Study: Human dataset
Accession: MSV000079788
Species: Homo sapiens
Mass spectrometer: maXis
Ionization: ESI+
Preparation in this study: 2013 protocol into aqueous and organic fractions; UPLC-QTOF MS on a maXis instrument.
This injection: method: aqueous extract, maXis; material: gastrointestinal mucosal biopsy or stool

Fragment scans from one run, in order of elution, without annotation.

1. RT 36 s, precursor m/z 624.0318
393.9692	0.03
455.9845	0.03
475.9901	0.03
477.9874	0.05
540.0046	0.12
558.0149	0.04
622.0283	1.00
624.0307	0.02

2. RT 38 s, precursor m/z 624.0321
393.9693	0.03
455.9861	0.02
475.9928	0.02
477.9873	0.05
540.0042	0.10
558.0156	0.03
622.0290	1.00
624.0309	0.02

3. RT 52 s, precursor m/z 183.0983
83.0369	0.09
95.9749	0.15
97.9684	1.00
97.9876	0.16
98.9688	0.09
99.9322	0.13
100.9322	0.18
104.0573	0.08
109.0637	0.10
113.9652	0.32
114.9685	0.12
115.9767	0.10
116.9708	0.27
117.9803	0.09
118.9413	0.30
124.0495	0.09
126.8977	0.10
131.9745	0.09
141.9593	0.22
146.9912	0.08
148.0779	0.09
181.0744	0.14

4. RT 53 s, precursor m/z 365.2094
129.1034	0.19
130.0864	0.42
139.0850	0.30
141.1013	0.59
147.1130	0.50
157.0971	0.48
167.0802	0.17
169.0984	0.31
185.0911	0.82
185.1642	0.78
188.0691	0.21
201.1217	0.18
213.1576	0.32
226.1167	0.18
238.1173	0.19
244.1271	0.23
245.1066	0.26
262.1370	1.00
284.1219	0.56
301.1467	0.26
302.1357	0.23
333.1763	0.40

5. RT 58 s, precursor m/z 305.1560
116.0146	0.11
118.9386	0.12
137.0669	0.11
141.0469	0.10
142.0294	0.16
146.0590	0.13
146.9718	0.14
147.1189	0.12
155.0341	0.13
155.0802	0.10
167.0569	0.13
185.8854	0.14
186.1565	0.12
187.0553	0.11
193.1150	0.15
208.9849	0.12
214.9404	0.12
234.9212	0.11
270.9334	0.11
272.1650	0.11
303.2050	0.11
305.1561	1.00

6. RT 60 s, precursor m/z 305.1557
60.9137	0.11
96.0443	0.12
97.0286	0.17
121.9688	0.11
130.0487	0.11
144.0777	0.13
147.1141	0.10
159.0897	0.10
175.0926	0.11
177.0298	0.10
185.0760	0.10
187.0771	0.10
187.8909	0.09
188.0680	0.16
191.0235	0.09
223.0530	0.17
245.8863	0.10
250.0367	0.11
267.8699	0.09
272.8443	0.11
276.2169	0.12
305.1541	1.00

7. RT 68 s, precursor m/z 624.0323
393.9683	0.03
415.9711	0.02
455.9848	0.03
475.9920	0.03
477.9876	0.05
540.0037	0.12
558.0151	0.04
622.0287	1.00

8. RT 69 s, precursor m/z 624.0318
393.9691	0.03
455.9853	0.02
475.9912	0.03
477.9877	0.05
540.0043	0.11
558.0146	0.04
622.0287	1.00

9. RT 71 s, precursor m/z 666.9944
247.1001	0.02
295.2076	0.03
312.9421	0.03
330.1782	0.02
391.9689	0.04
393.9663	0.02
419.0019	0.02
455.9986	0.04
475.9910	0.08
477.9874	0.10
478.9798	0.03
499.7955	0.02
540.0038	0.11
547.1309	0.03
558.0052	0.03
559.7566	0.02
602.0191	0.03
622.0258	1.00
622.1469	0.05
622.2109	0.02
623.0294	0.17
624.0320	0.04

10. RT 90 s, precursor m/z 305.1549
97.9943	0.08
107.0881	0.08
111.0132	0.08
135.0081	0.08
136.0628	0.08
144.9953	0.10
148.9690	0.08
150.9700	0.07
157.0952	0.08
160.0412	0.08
175.1768	0.08
176.9994	0.09
178.0694	0.15
183.0668	0.08
199.8935	0.09
201.8853	0.10
210.0148	0.08
213.0158	0.08
213.0388	0.08
246.9908	0.08
300.8835	0.07
305.1554	1.00

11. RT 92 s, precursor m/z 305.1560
94.0771	0.09
121.0310	0.08
130.0564	0.08
133.9984	0.08
163.0273	0.09
164.1179	0.07
177.0628	0.08
178.0667	0.12
189.1106	0.08
190.0549	0.09
194.9945	0.10
201.9672	0.08
202.8691	0.08
202.9769	0.07
205.1007	0.08
217.9554	0.08
231.0225	0.12
247.0939	0.07
258.8828	0.08
276.8745	0.07
286.9028	0.07
305.1556	1.00

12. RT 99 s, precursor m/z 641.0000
121.0289	0.18
141.9668	0.15
161.0135	0.18
213.0864	0.19
269.1273	0.15
287.9390	0.17
299.9053	0.20
359.1707	0.15
455.9871	0.17
457.9902	0.16
475.9962	0.15
501.7354	0.16
506.1038	0.20
508.4766	0.15
518.0082	0.15
540.0106	0.32
559.2493	0.16
581.7862	0.18
582.0135	0.28
602.0192	1.00
603.0196	0.15
639.2894	0.19

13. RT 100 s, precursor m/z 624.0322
331.9525	0.02
393.9695	0.04
413.9756	0.02
455.9849	0.04
475.9912	0.03
477.9876	0.05
540.0041	0.14
558.0139	0.04
622.0286	1.00
624.0309	0.02

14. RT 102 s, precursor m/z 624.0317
393.9691	0.03
413.9748	0.02
475.9918	0.02
477.9872	0.05
540.0041	0.12
558.0140	0.03
622.0286	1.00

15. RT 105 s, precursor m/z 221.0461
108.9536	0.12
118.9191	0.19
120.0708	0.09
121.0263	0.09
128.9344	0.09
129.0993	0.07
132.9935	0.12
133.9064	0.09
134.9435	0.07
143.0297	0.10
149.0234	1.00
150.9944	0.09
159.0771	0.10
159.1122	0.10
162.8954	0.10
177.0550	0.10
178.9777	0.11
189.9152	0.09
193.1227	0.08
193.8886	0.08
207.0354	0.09
216.9003	0.08

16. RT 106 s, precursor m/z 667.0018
80.9115	0.03
272.9986	0.03
290.9201	0.03
338.9696	0.03
380.9137	0.03
393.9712	0.04
411.9804	0.04
458.9731	0.03
473.5532	0.03
475.9929	0.05
477.9889	0.04
490.2035	0.03
503.9995	0.04
520.0051	0.05
529.4821	0.03
540.0035	0.12
540.1005	0.03
602.0146	0.06
622.0267	1.00
623.0292	0.19
655.9717	0.03
658.0301	0.04

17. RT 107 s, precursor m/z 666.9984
122.0303	0.04
136.0602	0.04
183.0938	0.03
328.0256	0.03
331.9506	0.03
351.9629	0.04
353.9982	0.04
413.9667	0.05
414.0528	0.03
414.9646	0.03
416.9544	0.03
435.9832	0.04
466.0566	0.03
475.9861	0.05
477.9936	0.05
540.0032	0.14
602.0300	0.03
622.0263	1.00
622.1597	0.04
623.0300	0.19
624.0244	0.10
664.3989	0.03

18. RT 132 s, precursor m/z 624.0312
393.9688	0.04
455.9863	0.02
475.9906	0.03
477.9875	0.05
540.0043	0.12
558.0153	0.04
622.0289	1.00

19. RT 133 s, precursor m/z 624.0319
393.9687	0.03
413.9749	0.02
415.9706	0.02
455.9845	0.03
475.9910	0.03
477.9872	0.05
540.0042	0.12
558.0157	0.04
622.0286	1.00
624.0305	0.02

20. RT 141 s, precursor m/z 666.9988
157.9484	0.05
235.1832	0.06
333.1492	0.05
335.1415	0.04
338.1650	0.05
393.9696	0.07
411.8958	0.04
414.8257	0.04
415.8669	0.05
431.6608	0.05
462.8908	0.06
477.9796	0.05
491.0974	0.05
525.5833	0.05
540.0039	0.20
541.0189	0.06
561.9976	0.05
621.9584	0.05
622.0291	1.00
623.0316	0.16
624.0332	0.08
664.8447	0.05

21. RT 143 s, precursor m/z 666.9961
210.9146	0.03
216.1457	0.03
272.9362	0.04
310.9375	0.04
350.1305	0.04
358.9257	0.04
369.7042	0.04
388.2029	0.04
417.9651	0.04
436.4978	0.04
477.9809	0.10
492.1771	0.04
520.0021	0.06
521.0359	0.05
540.0045	0.11
555.2324	0.04
558.0163	0.03
577.4358	0.04
593.8677	0.04
622.0262	1.00
622.1039	0.08
623.0247	0.16

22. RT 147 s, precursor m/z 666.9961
45.0491	0.05
136.0866	0.05
225.9031	0.04
293.9249	0.04
295.1871	0.04
404.9261	0.04
410.3521	0.04
434.7388	0.04
450.2341	0.04
457.9821	0.06
490.2739	0.04
499.9557	0.05
499.9868	0.06
540.0022	0.13
541.0017	0.06
602.0251	0.06
621.1406	0.04
622.0250	1.00
622.1516	0.05
623.0286	0.23
624.0335	0.07
665.3060	0.05

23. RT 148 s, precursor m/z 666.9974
117.9327	0.05
257.1523	0.05
258.0105	0.06
272.0569	0.05
272.9132	0.05
397.9724	0.05
448.1951	0.05
452.7768	0.06
477.9847	0.10
485.1992	0.05
507.4236	0.06
515.0370	0.05
529.7840	0.07
540.0082	0.14
602.0165	0.14
622.0261	1.00
622.1178	0.09
622.1993	0.07
623.0253	0.22
624.0486	0.09
630.2595	0.06
649.4765	0.05

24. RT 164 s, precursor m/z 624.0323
393.9690	0.03
455.9845	0.03
475.9915	0.03
477.9874	0.04
540.0045	0.11
558.0149	0.04
622.0290	1.00

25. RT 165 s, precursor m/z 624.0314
393.9694	0.03
413.9750	0.02
415.9706	0.02
455.9853	0.03
475.9911	0.03
477.9885	0.05
540.0042	0.12
558.0137	0.04
622.0289	1.00
624.0325	0.02

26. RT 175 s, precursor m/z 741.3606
129.1010	0.29
157.0605	0.21
159.1153	0.23
161.0898	1.00
171.0767	0.42
187.1062	0.28
189.0855	0.65
227.0998	0.24
228.1028	0.19
270.1441	0.42
271.1455	0.35
288.1590	0.36
323.1280	0.21
327.1646	0.22
343.1363	0.18
357.1702	0.28
375.1809	0.30
412.1501	0.19
414.1645	0.19
414.1964	0.24
516.2469	0.19
517.3038	0.27

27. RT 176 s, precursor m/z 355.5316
91.0583	0.24
97.0835	0.17
111.0614	0.21
119.0499	0.15
127.0478	0.14
136.0746	1.00
147.0394	0.16
155.0417	0.22
167.0981	0.17
173.1277	0.32
181.0580	0.14
182.1000	0.16
199.1411	0.15
229.1610	0.21
234.8878	0.15
253.1590	0.14
267.9709	0.14
292.1817	0.21
310.1426	0.23
310.1703	0.15
315.1757	0.19
321.1321	0.17

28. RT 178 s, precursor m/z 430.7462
110.0718	0.13
129.1034	0.30
130.0840	0.15
136.0741	0.34
147.1128	0.20
155.0811	0.72
156.0854	0.12
157.0280	0.17
169.1329	1.00
193.0952	0.19
197.1285	0.39
222.9623	0.13
230.1470	0.15
245.0689	0.13
248.1554	0.51
290.1534	0.21
318.1382	0.45
319.1540	0.16
376.1628	0.16
391.1935	0.14
411.2207	0.18
419.1857	0.13

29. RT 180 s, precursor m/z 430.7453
120.0791	0.27
129.1033	0.41
130.0874	0.42
136.0751	0.68
147.1129	0.17
155.0804	0.74
156.0829	0.18
169.1332	1.00
170.1395	0.22
185.0544	0.17
192.1020	0.16
193.0996	0.16
197.1272	0.49
221.0941	0.18
230.1493	0.52
243.0736	0.19
248.1618	0.46
283.1489	0.24
318.1465	0.40
319.1425	0.22
337.2028	0.18
419.1884	0.24

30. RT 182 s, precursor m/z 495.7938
129.1017	0.40
147.1097	0.25
161.0897	0.46
167.0787	0.22
171.0766	0.21
173.1268	0.26
185.0913	0.40
187.1424	0.31
189.0866	0.29
199.1792	1.00
200.1804	0.20
203.1014	0.22
209.0907	0.25
226.1215	0.20
228.1346	0.19
244.1238	0.21
254.1121	0.47
261.1538	0.33
268.1260	0.19
272.1242	0.48
284.1575	0.28
373.1711	0.45

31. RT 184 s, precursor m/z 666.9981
61.0876	0.06
129.1054	0.06
135.0287	0.05
209.1402	0.05
269.9464	0.06
379.0154	0.05
393.9695	0.06
397.6912	0.06
483.4366	0.05
540.0004	0.10
551.7115	0.05
586.3456	0.05
596.1713	0.05
599.9387	0.05
621.0320	0.07
622.0264	1.00
622.1010	0.11
622.3256	0.05
623.0289	0.15
623.1144	0.05
644.3201	0.05
664.8195	0.05

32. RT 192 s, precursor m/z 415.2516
103.0520	0.23
119.0487	0.28
129.1021	1.00
130.0855	0.37
133.0854	0.23
136.0751	1.00
147.1139	0.39
155.0809	0.80
159.0721	0.28
169.1300	0.34
181.1352	0.25
192.1022	0.22
193.0965	0.40
195.1094	0.25
199.1064	0.23
213.1172	0.27
230.1474	0.36
247.1065	0.25
248.1598	0.52
265.1183	0.24
318.1413	0.25
393.2106	0.22

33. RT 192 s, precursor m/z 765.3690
110.0724	0.47
157.0939	0.36
175.1174	0.31
181.1096	0.38
209.1009	0.81
238.1277	0.31
248.1153	0.24
266.1227	0.35
337.1985	0.60
338.1935	0.24
365.1935	0.38
436.2291	0.37
488.2745	0.30
540.0038	0.26
602.0186	0.24
622.2922	0.32
651.8089	0.35
652.3162	0.27
677.9654	0.65
695.9650	0.39
739.9570	0.27
765.3641	1.00

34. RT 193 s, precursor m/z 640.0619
127.0853	0.45
129.1019	0.76
130.0531	0.30
141.1013	0.28
155.0804	0.69
169.1336	0.55
171.0569	0.27
171.1149	0.30
173.1299	0.42
199.1045	0.60
227.1027	1.00
230.1487	0.35
240.1364	0.35
254.1498	0.35
258.1444	0.35
275.1657	0.39
323.1683	0.38
414.2323	0.47
543.8055	0.42
602.0197	0.49
612.3348	0.29
620.8416	0.77

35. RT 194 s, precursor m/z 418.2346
127.0847	0.16
129.1019	0.48
130.0850	0.13
136.0750	1.00
137.0781	0.07
147.1117	0.11
155.0814	0.33
169.1330	0.10
181.1342	0.10
192.0996	0.16
193.0960	0.17
210.1584	0.08
221.0903	0.07
230.1481	0.13
237.1224	0.13
248.1605	0.17
265.1174	0.07
281.1718	0.07
311.2037	0.11
318.1436	0.08
322.1386	0.06
329.2202	0.08

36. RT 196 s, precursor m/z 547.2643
127.0876	0.13
129.1013	1.00
138.1247	0.15
155.0797	0.19
172.1007	0.14
180.1097	0.17
181.0988	0.17
183.1475	0.18
199.1062	0.99
200.1060	0.18
211.1412	0.15
227.1003	0.90
228.1034	0.21
228.1695	0.22
230.1453	0.17
258.0887	0.15
297.1463	0.12
307.1376	0.15
341.1674	0.13
471.7020	0.19
472.2233	0.14
487.2266	0.17

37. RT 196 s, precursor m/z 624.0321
393.9690	0.03
455.9855	0.02
475.9910	0.03
477.9874	0.04
540.0049	0.12
558.0147	0.03
622.0290	1.00

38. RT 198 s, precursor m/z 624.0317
393.9697	0.02
475.9923	0.02
477.9874	0.04
540.0050	0.10
558.0139	0.04
622.0292	1.00

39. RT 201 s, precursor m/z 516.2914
110.0717	0.52
115.0827	0.25
120.0789	0.37
127.0881	0.29
129.0999	0.66
130.1086	0.28
132.0832	0.26
157.1318	0.30
173.1272	0.47
183.1098	0.26
186.1256	0.40
199.1018	0.24
209.0965	0.48
215.1408	0.26
225.1241	0.58
243.1345	0.39
312.1540	1.00
327.1909	0.26
330.1669	0.43
383.1889	0.44
390.2149	0.29
392.7144	0.31

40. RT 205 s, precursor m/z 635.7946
120.0806	1.00
129.0645	0.12
129.1018	0.19
175.0672	0.11
175.1180	0.18
202.0839	0.16
207.1135	0.13
215.1146	0.14
217.0982	0.22
228.1304	0.11
232.1371	0.15
235.1060	0.23
236.1100	0.11
256.1278	0.11
276.1327	0.18
288.0980	0.15
363.1650	0.14
400.1944	0.13
411.1056	0.12
417.2187	0.36
504.2469	0.24
505.2525	0.15

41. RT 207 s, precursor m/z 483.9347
110.0713	0.24
120.0794	0.13
129.1029	0.17
141.0653	0.06
156.0760	0.18
157.0934	0.05
159.0721	0.05
171.1128	0.06
171.1483	0.18
186.0881	0.09
192.0733	0.05
199.1419	0.05
209.1033	0.13
228.1330	0.05
257.1234	0.08
262.1383	0.06
266.1601	0.12
299.1692	0.13
319.1398	0.13
447.2346	0.05
481.2606	1.00
482.2636	0.42

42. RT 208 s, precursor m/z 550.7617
110.0684	0.22
116.0711	0.31
120.0793	0.20
129.1016	1.00
155.0801	0.34
167.0798	0.31
169.1324	0.21
173.1272	0.23
183.1474	0.27
199.1081	0.63
208.1087	0.20
210.1602	0.27
226.1165	0.25
227.1020	0.47
231.0434	0.25
235.0222	0.23
255.1459	0.24
265.0294	0.21
268.1246	0.35
312.1561	0.24
323.1779	0.23
438.2321	0.29

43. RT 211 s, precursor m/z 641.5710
115.0872	0.15
129.1023	0.94
155.0803	0.16
183.1481	0.17
198.1228	0.45
199.1052	0.38
216.1326	1.00
226.1177	0.45
227.1021	0.36
228.1028	0.18
230.1470	0.20
256.1638	0.22
269.1235	0.18
270.1866	0.15
297.1886	0.24
315.2010	0.63
325.1508	0.17
370.1739	0.21
529.2466	0.16
593.3443	0.16
594.3351	0.15
611.3448	0.18

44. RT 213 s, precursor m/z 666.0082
102.0526	0.20
129.1019	0.36
155.0798	0.21
156.0124	0.31
169.0992	0.20
169.1316	0.31
173.0723	0.23
173.0899	0.26
197.1312	0.26
199.1077	0.29
226.1176	0.37
227.1030	0.45
323.1727	0.26
327.1742	0.24
341.1810	0.24
376.2502	0.34
388.1762	0.30
415.7384	0.22
492.7625	0.32
526.2449	0.23
622.0281	1.00
662.3620	0.23

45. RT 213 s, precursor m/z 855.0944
101.0700	0.20
129.1020	0.74
199.1074	0.28
216.1322	0.99
226.1180	0.87
227.0970	0.46
256.1653	0.33
287.2078	0.23
297.1913	0.54
298.1753	0.22
298.1942	0.21
315.2000	1.00
316.2004	0.30
412.2545	0.35
498.2638	0.33
540.3124	0.29
568.2875	0.20
593.3442	0.24
593.7721	0.55
611.3500	0.26
723.3755	0.22
855.0878	0.25

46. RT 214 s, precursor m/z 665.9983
106.0524	0.25
127.0873	0.30
129.1003	0.51
130.0845	0.24
155.0785	0.59
169.0930	0.26
197.1232	0.58
198.1176	0.26
199.1053	0.28
227.0981	0.80
250.1074	0.23
252.1264	0.28
254.1474	0.27
268.1268	0.27
285.0111	0.29
312.1488	0.28
341.1732	0.22
392.1953	0.22
415.7268	0.51
492.7652	0.29
493.2637	0.28
622.0207	1.00

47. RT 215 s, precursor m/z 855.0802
115.0841	0.17
129.1004	0.69
155.0770	0.16
198.1201	0.33
199.1038	0.26
216.1297	1.00
226.1147	0.45
227.0990	0.19
256.1616	0.20
297.1871	0.41
298.1844	0.16
315.1975	0.61
370.1675	0.15
498.2602	0.27
540.3022	0.19
575.8198	0.20
576.3198	0.15
593.3286	0.15
611.3401	0.22
707.3044	0.14
836.4409	0.22
855.0742	0.20

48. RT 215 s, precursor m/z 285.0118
92.0468	0.16
93.0515	0.02
108.0412	1.00
109.0439	0.04
130.0128	0.15
132.0090	0.04
156.0059	0.84
157.0084	0.06
158.0030	0.03
184.0677	0.02

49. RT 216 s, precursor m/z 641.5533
115.0838	0.13
129.0979	1.00
155.0761	0.19
183.1429	0.14
198.1165	0.20
199.1013	0.43
216.1264	0.56
226.1101	0.45
227.0953	0.35
230.1420	0.12
256.1568	0.19
269.1141	0.24
297.1815	0.30
315.1920	0.62
316.1932	0.12
370.1570	0.15
412.2408	0.10
498.2486	0.19
540.2925	0.14
593.3193	0.16
593.7421	0.09
611.3267	0.13

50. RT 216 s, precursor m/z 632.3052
129.0975	0.94
155.0770	0.47
183.1452	0.31
198.1182	0.29
199.1004	0.53
227.0964	1.00
268.1205	0.38
272.1535	0.32
312.1433	0.40
323.1603	0.33
324.1578	0.32
325.1467	0.36
378.1847	0.57
378.6842	0.40
415.2066	0.32
427.1496	0.30
454.2486	0.44
466.2171	0.38
468.1801	0.33
484.2279	0.31
601.3004	0.33
611.2195	0.28

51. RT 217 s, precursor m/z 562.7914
129.0995	0.49
136.0740	1.00
155.0802	0.37
169.1300	0.17
192.0961	0.16
193.0948	0.12
197.1248	0.23
221.0882	0.12
230.1423	0.20
266.0903	0.14
283.1226	0.24
318.1350	0.12
322.1275	0.14
323.1360	0.19
336.1512	0.10
354.2394	0.12
436.2537	0.12
437.1914	0.32
452.2688	0.12
474.2612	0.15
492.2752	0.21
547.2708	0.21

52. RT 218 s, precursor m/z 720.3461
120.0771	0.22
129.0999	1.00
143.1143	0.35
147.1104	0.31
157.0982	0.21
157.1303	0.19
171.1090	0.32
185.0881	0.19
197.1629	0.24
199.1031	0.20
214.1144	0.28
216.1294	0.36
219.0809	0.32
227.0976	0.25
228.1285	0.62
297.1827	0.19
299.2013	0.49
313.1447	0.21
313.1802	0.17
327.1968	0.23
333.2030	0.26
720.3417	0.19

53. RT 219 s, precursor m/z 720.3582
129.1025	1.00
143.1193	0.28
155.0807	0.21
159.0772	0.21
171.1095	0.27
177.0996	0.28
187.0662	0.25
199.1084	0.48
216.1348	0.22
226.1165	0.45
227.1018	0.25
228.1348	0.54
244.1287	0.21
257.1653	0.33
332.1463	0.22
337.1451	0.29
356.2349	0.20
357.1732	0.22
383.1955	0.29
384.2173	0.20
550.3116	0.23
588.2842	0.20

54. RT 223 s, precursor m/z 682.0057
99.0539	0.22
102.0536	0.21
110.0708	0.23
115.0516	0.20
115.0880	0.22
129.1009	0.82
136.0738	0.31
143.0820	0.24
155.0815	0.36
159.0907	1.00
160.0938	0.22
169.1309	0.25
175.1187	0.30
183.1493	0.29
199.1089	0.40
216.1328	0.39
226.1153	0.41
238.1179	0.24
269.1282	0.39
276.1047	0.29
315.1990	0.48
439.7340	0.35

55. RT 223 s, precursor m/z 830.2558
102.0557	0.08
129.1024	1.00
130.1055	0.08
183.1486	0.10
185.0922	0.08
187.0700	0.09
209.0927	0.08
211.1427	0.08
213.0874	0.20
215.1366	0.08
216.1344	0.13
217.0815	0.13
226.1172	0.32
240.1322	0.23
244.1286	0.20
258.1083	0.10
313.1860	0.17
344.1251	0.11
355.1602	0.07
442.2263	0.11
544.2035	0.09
619.3034	0.08

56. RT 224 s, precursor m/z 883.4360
129.1024	0.85
147.1116	0.23
169.1332	0.38
173.0726	0.29
197.1287	0.29
198.1252	0.32
199.1074	0.44
201.0673	0.33
216.1357	0.44
226.1169	0.26
227.1028	0.57
290.1650	0.27
315.2011	0.59
326.1688	0.47
526.2332	0.24
620.8174	0.24
720.8511	0.24
721.3580	0.39
755.3892	0.25
756.3903	0.23
856.4484	0.23
883.4333	1.00

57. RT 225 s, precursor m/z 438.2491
110.0711	0.84
129.0649	0.25
129.1026	1.00
141.0647	0.23
143.1172	0.21
157.0962	0.26
165.0551	0.16
171.1090	0.18
171.1496	0.88
172.1501	0.19
181.1086	0.50
186.0875	0.56
199.1432	0.45
200.1448	0.18
209.1015	0.62
228.1333	0.36
257.1231	0.55
266.1618	0.53
293.1461	0.20
310.1718	0.32
337.2011	0.21
370.2065	0.17

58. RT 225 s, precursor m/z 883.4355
129.1021	0.60
169.1330	0.16
197.1270	0.46
199.1047	0.35
216.1341	0.18
226.1183	0.21
227.1009	0.73
258.1437	0.16
297.1874	0.19
298.1770	0.19
315.2010	0.24
326.1685	0.80
526.2285	0.21
601.3073	0.20
620.8304	0.25
658.3464	0.16
720.8513	0.16
721.8505	0.16
755.3904	0.45
756.4018	0.17
856.4340	0.19
883.4320	1.00

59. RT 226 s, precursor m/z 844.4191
129.1020	1.00
155.0823	0.12
169.1322	0.17
183.1477	0.10
198.1231	0.21
199.1058	0.18
216.1344	0.52
225.1094	0.10
226.1185	0.24
227.1024	0.34
227.1366	0.12
230.1522	0.17
256.1671	0.17
269.1221	0.11
287.2084	0.12
297.1903	0.32
315.2033	0.44
316.2014	0.12
370.1720	0.10
487.2364	0.10
498.2654	0.24
611.3463	0.16

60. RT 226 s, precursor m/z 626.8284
102.0528	0.08
110.0705	0.13
120.0798	0.14
129.1021	0.45
157.0987	0.09
159.0766	0.09
181.0983	0.09
187.0700	0.07
195.1091	0.10
199.1080	0.09
216.1390	0.08
226.1231	0.16
227.1042	0.10
230.1480	0.11
240.1315	0.13
258.1437	0.08
269.1362	0.07
541.0067	0.08
542.0005	0.09
623.0319	0.31
624.0328	1.00
625.0316	0.12

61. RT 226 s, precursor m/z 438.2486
98.9688	0.17
110.0709	1.00
129.1014	0.28
130.1041	0.19
141.0648	0.22
143.1166	0.26
155.0832	0.24
165.1000	0.20
169.1305	0.19
171.1485	0.79
181.1091	0.20
186.0856	0.37
199.1454	0.19
209.1004	0.47
226.1214	0.20
228.1339	0.30
240.0923	0.25
257.1201	0.18
266.1555	0.18
304.1732	0.18
310.1706	0.25
353.1685	0.21

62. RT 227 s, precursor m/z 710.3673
102.0560	0.09
106.0505	0.11
120.0799	0.14
129.1021	1.00
159.0757	0.10
183.1472	0.11
185.0921	0.22
187.1430	0.12
199.1120	0.10
207.1140	0.14
209.0910	0.11
213.0867	0.18
215.1385	0.09
216.1344	0.11
217.0817	0.11
226.1175	0.20
240.1346	0.20
244.1268	0.19
245.1301	0.08
260.1225	0.10
344.1310	0.09
544.2002	0.11

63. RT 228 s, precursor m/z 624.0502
393.9809	0.03
415.9837	0.02
455.9989	0.02
476.0059	0.03
478.0029	0.05
540.0207	0.12
558.0323	0.04
622.0481	1.00
